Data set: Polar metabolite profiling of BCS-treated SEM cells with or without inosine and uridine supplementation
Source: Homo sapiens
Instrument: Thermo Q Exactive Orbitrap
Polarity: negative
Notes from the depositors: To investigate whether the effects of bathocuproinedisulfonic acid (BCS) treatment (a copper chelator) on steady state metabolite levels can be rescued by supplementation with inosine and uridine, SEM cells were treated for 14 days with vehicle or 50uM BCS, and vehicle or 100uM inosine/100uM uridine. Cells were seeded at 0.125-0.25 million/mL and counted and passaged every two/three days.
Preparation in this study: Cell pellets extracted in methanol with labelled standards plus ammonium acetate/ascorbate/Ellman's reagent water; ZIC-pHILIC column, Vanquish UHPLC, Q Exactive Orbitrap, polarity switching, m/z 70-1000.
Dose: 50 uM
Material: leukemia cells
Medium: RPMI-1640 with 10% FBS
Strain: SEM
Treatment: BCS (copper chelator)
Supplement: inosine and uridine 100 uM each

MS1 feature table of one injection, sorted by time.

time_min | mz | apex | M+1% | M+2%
16.30 | 206.031 | 2.4e4 | - | -
16.30 | 228.161 | 2.0e4 | - | -
16.30 | 287.953 | 1.9e4 | - | -
16.32 | 96.960 | 5.8e5 | - | -
16.32 | 250.948 | 1.2e5 | - | -
16.32 | 170.834 | 3.4e4 | - | -
16.32 | 334.003 | 3.1e4 | - | -
16.32 | 260.918 | 2.1e4 | - | -
16.32 | 124.989 | 2.0e4 | - | -
16.32 | 189.041 | 2.0e4 | - | -
16.32 | 211.146 | 1.8e4 | - | -
16.34 | 129.021 | 1.0e6 | - | -
16.34 | 89.024 | 4.6e5 | - | -
16.34 | 328.925 | 1.5e5 | - | -
16.34 | 194.941 | 5.7e4 | - | -
16.34 | 414.845 | 2.5e4 | - | -
16.34 | 258.008 | 2.4e4 | - | -
16.34 | 408.899 | 2.0e4 | - | -
16.34 | 77.970 | 2.0e4 | - | -
16.34 | 276.901 | 2.0e4 | - | -
16.34 | 337.898 | 1.8e4 | - | -
16.36 | 80.965 | 6.7e5 | - | -
16.36 | 369.987 | 6.6e4 | - | -
16.36 | 238.892 | 3.5e4 | - | -
16.36 | 124.005 | 2.9e4 | - | -
16.36 | 135.046 | 2.6e4 | - | -
16.36 | 78.959 | 2.4e4 | - | -
16.36 | 184.026 | 2.2e4 | - | -
16.36 | 277.056 | 2.2e4 | - | -
16.36 | 126.032 | 1.9e4 | - | -
16.36 | 166.045 | 1.9e4 | - | -
16.36 | 273.942 | 1.8e4 | - | -
16.38 | 139.010 | 2.0e4 | - | -
16.38 | 482.961 | 1.9e4 | - | -
16.40 | 388.892 | 2.6e4 | - | -
16.40 | 174.910 | 2.1e4 | - | -
16.42 | 216.993 | 2.6e4 | - | -
16.42 | 188.983 | 2.4e4 | - | -
16.42 | 277.144 | 2.1e4 | - | -
16.42 | 398.967 | 2.1e4 | - | -
